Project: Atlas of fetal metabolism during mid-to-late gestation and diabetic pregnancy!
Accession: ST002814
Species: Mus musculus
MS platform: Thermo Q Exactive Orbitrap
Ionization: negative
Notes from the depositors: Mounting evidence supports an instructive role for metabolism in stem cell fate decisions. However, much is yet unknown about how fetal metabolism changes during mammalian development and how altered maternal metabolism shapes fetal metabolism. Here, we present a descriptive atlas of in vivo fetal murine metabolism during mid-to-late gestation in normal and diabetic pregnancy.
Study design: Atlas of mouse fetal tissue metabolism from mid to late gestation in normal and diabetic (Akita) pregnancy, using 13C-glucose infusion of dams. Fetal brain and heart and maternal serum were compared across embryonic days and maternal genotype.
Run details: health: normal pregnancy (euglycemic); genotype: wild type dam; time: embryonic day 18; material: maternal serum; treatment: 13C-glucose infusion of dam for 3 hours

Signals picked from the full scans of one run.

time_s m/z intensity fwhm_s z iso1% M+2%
636 127.075 1.8e4 398 - - -
636 142.086 1.4e4 87 - - -
639 310.967 3.4e5 13 1 26 15
639 190.992 2.2e5 31 - - -
639 343.993 1.7e5 13 - - -
639 192.049 1.4e5 20 - - -
639 116.927 1.3e5 17 - - -
639 310.955 1.2e5 17 - - -
639 183.030 9.7e4 24 - - -
639 371.973 6.5e4 17 - - -
639 326.942 3.2e4 24 - - -
639 185.026 3.1e4 27 - - -
639 298.002 2.7e4 17 - - -
639 524.961 2.1e4 30 - - -
639 111.018 2.0e4 75 - - -
639 312.953 1.9e4 23 - - -
643 294.992 5.4e5 20 1 21 13
643 87.007 4.5e5 20 - - -
643 372.969 2.6e5 20 1 26 14
643 113.014 2.2e5 13 - - -
643 293.996 1.5e5 20 1 15 77
643 114.017 9.5e4 13 - - -
643 147.028 8.8e4 23 - - -
643 215.998 8.7e4 17 - - -
643 114.995 6.9e4 17 - - -
643 215.989 6.6e4 20 - - -
643 167.990 4.3e4 13 - - -
643 141.003 4.3e4 13 - - -
643 216.019 3.9e4 13 - - -
643 239.999 3.8e4 20 - - -
643 250.985 3.5e4 17 - - -
643 247.979 3.5e4 17 - - -
643 154.997 3.5e4 17 - - -
643 216.992 3.3e4 23 - - -
643 130.997 3.0e4 17 - - -
643 425.001 3.0e4 13 - - -
643 89.014 2.8e4 24 - - -
643 716.992 2.7e4 13 - - -
643 128.010 2.6e4 13 - - -
643 205.158 2.4e4 80 - - -
